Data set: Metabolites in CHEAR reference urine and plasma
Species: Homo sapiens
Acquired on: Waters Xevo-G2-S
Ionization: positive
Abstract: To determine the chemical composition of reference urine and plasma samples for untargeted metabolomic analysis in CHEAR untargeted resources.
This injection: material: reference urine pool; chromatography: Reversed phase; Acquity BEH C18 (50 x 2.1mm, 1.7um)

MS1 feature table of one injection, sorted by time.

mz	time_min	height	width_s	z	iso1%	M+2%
313.096	1.79	1.0e2	7	-	-	-
116.070	1.79	1.0e2	5	-	-	-
144.996	1.79	9.1e1	10	-	-	-
205.073	1.80	2.0e2	5	-	-	-
154.082	1.80	1.4e2	8	-	-	-
416.185	1.80	1.3e2	7	-	-	-
171.143	1.80	1.1e2	12	-	-	-
243.279	1.80	9.9e1	11	-	-	-
635.943	1.80	8.0e1	6	-	-	-
752.032	1.80	5.6e1	7	-	-	-
247.100	1.82	1.6e2	12	-	-	-
338.229	1.82	1.4e2	7	-	-	-
537.534	1.82	1.4e2	14	-	-	-
328.255	1.82	9.7e1	8	-	-	-
315.258	1.82	8.3e1	7	-	-	-
102.134	1.82	8.2e1	6	-	-	-
284.918	1.84	1.8e2	16	-	-	-
287.222	1.84	1.4e2	7	-	-	-
121.024	1.84	1.0e2	8	-	-	-
125.107	1.86	1.9e2	7	-	-	-
311.195	1.86	1.8e2	12	-	-	-
112.013	1.86	1.5e2	6	-	-	-
160.103	1.86	1.3e2	7	-	-	-
103.961	1.86	1.2e2	7	-	-	-
359.270	1.87	1.5e2	7	-	-	-
336.219	1.87	1.2e2	4	-	-	-
328.238	1.87	8.2e1	5	-	-	-
184.984	1.87	5.7e1	5	-	-	-
136.040	1.91	1.7e2	5	-	-	-
146.975	1.93	6.8e1	8	-	-	-
177.066	1.94	9.1e1	6	-	-	-
129.063	1.94	8.2e1	8	-	-	-
153.050	1.94	6.2e1	8	-	-	-
136.036	1.98	1.6e2	3	-	-	-
165.070	1.98	7.8e1	20	-	-	-
136.047	2.00	1.7e2	6	-	-	-
300.228	2.00	1.3e2	7	-	-	-
231.131	2.00	7.9e1	10	-	-	-
218.125	2.03	9.9e1	7	-	-	-
160.974	2.03	7.9e1	4	-	-	-
